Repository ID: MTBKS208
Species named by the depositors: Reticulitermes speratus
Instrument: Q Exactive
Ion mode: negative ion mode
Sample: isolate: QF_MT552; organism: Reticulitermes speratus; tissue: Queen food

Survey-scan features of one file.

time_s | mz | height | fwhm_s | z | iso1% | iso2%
1080 | 227.8940 | 1.7e4 | 19 | - | - | -
1080 | 387.8340 | 1.6e4 | 23 | - | - | -
1080 | 326.9086 | 1.6e4 | 25 | - | - | -
1080 | 265.8510 | 1.4e4 | 19 | - | - | -
1080 | 337.8626 | 1.4e4 | 25 | - | - | -
1080 | 384.0549 | 1.3e4 | 17 | - | - | -
1080 | 421.8419 | 1.3e4 | 21 | - | - | -
1083 | 251.9823 | 1.8e4 | 27 | - | - | -
1083 | 437.8151 | 1.8e4 | 19 | - | - | -
1083 | 340.8599 | 1.7e4 | 38 | - | - | -
1083 | 439.8146 | 1.6e4 | 21 | - | - | -
1083 | 382.8749 | 1.3e4 | 23 | - | - | -
1083 | 297.8272 | 1.3e4 | 14 | - | - | -
1083 | 440.9253 | 1.2e4 | 8 | - | - | -
1083 | 407.8619 | 1.1e4 | 16 | - | - | -
1085 | 275.9061 | 6.7e4 | 27 | 1 | 21 | 19
1085 | 369.8610 | 1.8e4 | 29 | - | - | -
1085 | 258.9519 | 1.5e4 | 23 | - | - | -
1086 | 323.9004 | 9.2e4 | 27 | - | - | -
1086 | 303.9135 | 4.9e4 | 29 | - | - | -
1086 | 419.9856 | 2.1e4 | 29 | - | - | -
1086 | 342.8251 | 1.9e4 | 19 | - | - | -
1086 | 241.9461 | 1.6e4 | 25 | - | - | -
1086 | 424.8189 | 1.6e4 | 25 | - | - | -
1086 | 568.3633 | 1.1e4 | 8 | - | - | -
1088 | 342.0078 | 1.7e4 | 25 | - | - | -
1088 | 292.9582 | 1.6e4 | 49 | - | - | -
1090 | 317.9173 | 1.9e4 | 19 | - | - | -
1092 | 317.9660 | 2.0e4 | 13 | - | - | -
1092 | 325.8622 | 1.5e4 | 23 | - | - | -
1092 | 434.1656 | 1.5e4 | 15 | - | - | -
1093 | 401.1480 | 3.3e4 | 10 | - | - | -
1093 | 291.8838 | 2.9e4 | 27 | - | - | -
1093 | 521.2151 | 2.7e4 | 67 | - | - | -
1093 | 496.1582 | 1.8e4 | 15 | - | - | -
1093 | 403.1439 | 1.5e4 | 8 | - | - | -
1093 | 299.1499 | 1.4e4 | 35 | - | - | -
1093 | 382.1458 | 1.4e4 | 8 | - | - | -
1093 | 429.2856 | 1.4e4 | 10 | - | - | -
1093 | 317.1608 | 1.2e4 | 31 | - | - | -
1095 | 253.2173 | 3.7e4 | 10 | - | - | -
1097 | 619.1275 | 3.1e4 | 18 | - | - | -
1097 | 381.2472 | 2.4e4 | 14 | - | - | -
1097 | 403.1978 | 1.8e4 | 78 | - | - | -
1097 | 243.0871 | 1.7e4 | 54 | - | - | -
1097 | 225.0070 | 1.2e4 | 18 | - | - | -
1100 | 341.1146 | 9.9e4 | 78 | - | - | -
1100 | 622.1240 | 9.5e4 | 8 | - | - | -
1100 | 604.1511 | 9.5e4 | 20 | 1 | 20 | -
1100 | 542.1807 | 8.2e4 | 8 | - | - | -
1100 | 495.2221 | 7.0e4 | 8 | - | - | -
1100 | 620.1244 | 6.6e4 | 22 | 1 | 33 | -
1100 | 381.3381 | 6.5e4 | 12 | - | - | -
1100 | 479.1679 | 5.8e4 | 56 | - | - | -
1100 | 588.1736 | 5.5e4 | 24 | - | - | -
1100 | 903.3885 | 4.4e4 | 18 | - | - | -
1100 | 647.1483 | 3.7e4 | 8 | - | - | -
1100 | 418.2481 | 3.6e4 | 14 | - | - | -
1100 | 633.1318 | 3.1e4 | 14 | - | - | -
1100 | 477.2358 | 2.9e4 | 10 | - | - | -
1100 | 373.1870 | 2.3e4 | 8 | - | - | -
1100 | 313.1295 | 2.1e4 | 22 | - | - | -
1100 | 278.9874 | 1.9e4 | 42 | - | - | -
1100 | 455.3748 | 1.9e4 | 22 | - | - | -
1100 | 287.1137 | 1.9e4 | 47 | - | - | -
1100 | 329.1246 | 1.8e4 | 47 | - | - | -
1100 | 391.1977 | 1.7e4 | 33 | - | - | -
1101 | 273.1345 | 2.3e4 | 33 | - | - | -
1101 | 389.1821 | 1.2e4 | 21 | - | - | -
1104 | 329.1608 | 2.2e4 | 139 | - | - | -
1104 | 299.1136 | 2.2e4 | 18 | - | - | -
1104 | 299.1863 | 1.7e4 | 18 | - | - | -
1104 | 343.1400 | 1.6e4 | 49 | - | - | -
1106 | 666.5379 | 5.4e4 | 16 | - | - | -
1106 | 365.2466 | 3.1e4 | 10 | - | - | -
1106 | 429.1956 | 2.9e4 | 14 | - | - | -
1106 | 412.1925 | 2.7e4 | 14 | - | - | -
1106 | 425.3278 | 2.0e4 | 26 | - | - | -
1106 | 361.1508 | 1.9e4 | 16 | - | - | -
1106 | 301.1295 | 1.8e4 | 118 | - | - | -
1106 | 231.0871 | 1.6e4 | 45 | - | - | -
1106 | 417.2132 | 1.3e4 | 14 | - | - | -
1108 | 271.1189 | 2.2e4 | 30 | - | - | -
1108 | 624.1204 | 2.2e4 | 20 | - | - | -
1108 | 411.3486 | 2.2e4 | 22 | - | - | -
1108 | 342.1180 | 2.1e4 | 41 | - | - | -
1108 | 439.3798 | 2.0e4 | 26 | - | - | -
1108 | 289.1295 | 1.9e4 | 30 | - | - | -
1108 | 347.1715 | 1.9e4 | 24 | - | - | -
1108 | 313.1653 | 1.8e4 | 30 | - | - | -
1108 | 241.1079 | 1.8e4 | 22 | - | - | -
1108 | 467.3748 | 1.8e4 | 65 | - | - | -
1108 | 285.1346 | 1.7e4 | 63 | - | - | -
1108 | 333.1558 | 1.6e4 | 49 | - | - | -
1108 | 230.9859 | 1.6e4 | 20 | - | - | -
1108 | 315.1090 | 1.5e4 | 24 | - | - | -
1108 | 303.1088 | 1.5e4 | 58 | - | - | -
1108 | 239.1286 | 1.3e4 | 44 | - | - | -
1108 | 285.0980 | 1.3e4 | 24 | - | - | -
1108 | 283.1556 | 1.1e4 | 24 | - | - | -
1109 | 255.2329 | 4.7e4 | 45 | - | - | -
1109 | 249.0668 | 3.7e4 | 20 | - | - | -
1109 | 257.1029 | 2.4e4 | 31 | - | - | -
1109 | 344.9791 | 2.4e4 | 20 | - | - | -
1109 | 315.1449 | 1.8e4 | 78 | - | - | -
1109 | 298.2471 | 1.6e4 | 14 | - | - | -
1109 | 251.1481 | 1.4e4 | 115 | - | - | -
1109 | 243.1235 | 1.4e4 | 27 | - | - | -
1111 | 245.1029 | 2.2e4 | 56 | - | - | -
1111 | 623.1273 | 2.1e4 | 20 | - | - | -
1111 | 317.1243 | 2.1e4 | 45 | - | - | -
1111 | 375.1664 | 2.0e4 | 28 | - | - | -
1111 | 257.1394 | 2.0e4 | 24 | - | - | -
1111 | 299.1499 | 1.6e4 | 41 | - | - | -
1111 | 259.1187 | 1.5e4 | 56 | - | - | -
1111 | 373.1510 | 1.5e4 | 33 | - | - | -
1111 | 255.0874 | 1.5e4 | 24 | - | - | -
1111 | 269.1031 | 1.5e4 | 15 | - | - | -
1113 | 331.1401 | 2.2e4 | 72 | - | - | -
1113 | 589.1763 | 1.9e4 | 8 | - | - | -
1115 | 558.1541 | 3.3e4 | 24 | - | - | -
1115 | 464.1640 | 2.0e4 | 13 | - | - | -
1115 | 480.1711 | 1.6e4 | 22 | - | - | -
1117 | 325.2387 | 1.7e4 | 15 | - | - | -
1117 | 491.1829 | 1.6e4 | 8 | - | - | -
1117 | 349.8675 | 1.4e4 | 14 | - | - | -
1119 | 521.2151 | 1.9e4 | 49 | - | - | -
1119 | 265.1479 | 1.5e4 | 24 | - | - | -
1122 | 465.7870 | 5.8e4 | 9 | - | - | -
1124 | 285.2437 | 2.5e4 | 10 | - | - | -
1124 | 342.0521 | 1.8e4 | 37 | - | - | -
1124 | 261.8510 | 1.3e4 | 21 | - | - | -
1124 | 377.9386 | 1.3e4 | 59 | - | - | -
1124 | 245.9834 | 1.2e4 | 27 | - | - | -
1126 | 308.9057 | 1.7e4 | 168 | - | - | -
1126 | 480.9911 | 1.5e4 | 141 | - | - | -
1126 | 328.9042 | 1.5e4 | 29 | - | - | -
1126 | 382.8749 | 1.2e4 | 42 | - | - | -
1126 | 493.8202 | 1.1e4 | 23 | - | - | -
1128 | 291.8838 | 3.1e4 | 165 | - | - | -
1128 | 369.8611 | 2.1e4 | 67 | - | - | -
1128 | 294.9469 | 1.8e4 | 48 | - | - | -
1128 | 310.8581 | 1.4e4 | 50 | - | - | -
1128 | 387.8342 | 1.3e4 | 76 | - | - | -
1128 | 359.8710 | 1.3e4 | 16 | - | - | -
1128 | 297.8272 | 1.3e4 | 19 | - | - | -
1130 | 317.9659 | 1.9e4 | 18 | - | - | -
1130 | 449.8467 | 1.3e4 | 19 | - | - | -
1130 | 371.0055 | 1.2e4 | 37 | - | - | -
1132 | 340.8599 | 1.5e4 | 39 | - | - | -
1134 | 298.1564 | 1.3e4 | 29 | - | - | -
1135 | 289.8857 | 2.4e4 | 85 | - | - | -
1135 | 280.9408 | 2.3e4 | 86 | - | - | -
1135 | 333.8952 | 1.9e4 | 103 | - | - | -
1135 | 409.9571 | 1.6e4 | 13 | - | - | -
1135 | 336.8799 | 1.4e4 | 29 | - | - | -
1135 | 290.9341 | 1.4e4 | 31 | - | - | -
1135 | 358.8105 | 1.4e4 | 51 | - | - | -
1135 | 277.8768 | 1.3e4 | 52 | - | - | -
1135 | 466.8350 | 1.1e4 | 35 | - | - | -
1137 | 313.0544 | 2.5e4 | 208 | - | - | -
1137 | 375.8441 | 1.6e4 | 70 | - | - | -
1139 | 275.8797 | 2.9e4 | 116 | - | - | -
1139 | 321.9043 | 1.5e4 | 27 | - | - | -
1139 | 309.9211 | 1.2e4 | 51 | - | - | -
1141 | 323.9004 | 8.9e4 | 168 | - | - | -
1141 | 457.3180 | 1.8e4 | 10 | - | - | -
1141 | 403.1978 | 1.5e4 | 37 | - | - | -
1141 | 325.8624 | 1.5e4 | 91 | - | - | -
1141 | 423.8379 | 1.2e4 | 20 | - | - | -
1142 | 469.7816 | 9.0e4 | 8 | - | - | -
1142 | 500.7854 | 7.3e4 | 10 | - | - | -
1142 | 482.8123 | 3.2e4 | 43 | - | - | -
1142 | 336.9311 | 2.1e4 | 33 | - | - | -
1142 | 421.8419 | 1.4e4 | 35 | - | - | -
1142 | 353.8833 | 1.4e4 | 57 | - | - | -
1142 | 341.1242 | 1.3e4 | 20 | - | - | -
1142 | 392.8703 | 1.2e4 | 35 | - | - | -
1144 | 391.8881 | 2.0e4 | 78 | - | - | -
1144 | 254.9757 | 1.4e4 | 32 | - | - | -
1144 | 363.8913 | 1.4e4 | 74 | - | - | -
1144 | 324.8464 | 1.3e4 | 78 | - | - | -
1144 | 283.9294 | 1.2e4 | 122 | - | - | -
1146 | 381.2472 | 2.1e4 | 9 | - | - | -
1148 | 299.1136 | 1.8e4 | 10 | - | - | -
1148 | 232.9247 | 1.2e4 | 53 | - | - | -
1150 | 390.8714 | 9.6e4 | 8 | - | - | -
1150 | 350.8585 | 9.6e4 | 8 | - | - | -
1150 | 465.7873 | 7.0e4 | 14 | - | - | -
1150 | 509.7980 | 6.8e4 | 18 | - | - | -
1150 | 420.8417 | 5.7e4 | 72 | - | - | -
1150 | 239.9491 | 5.3e4 | 80 | - | - | -
1150 | 353.8562 | 4.4e4 | 14 | - | - | -
1150 | 311.8522 | 4.3e4 | 29 | - | - | -
1150 | 346.8645 | 4.0e4 | 18 | - | - | -
1150 | 363.8768 | 3.9e4 | 10 | - | - | -
1150 | 539.7878 | 3.7e4 | 14 | - | - | -
1150 | 498.7867 | 3.4e4 | 21 | - | - | -
1150 | 525.8091 | 2.8e4 | 43 | - | - | -
1150 | 338.8748 | 2.8e4 | 14 | - | - | -
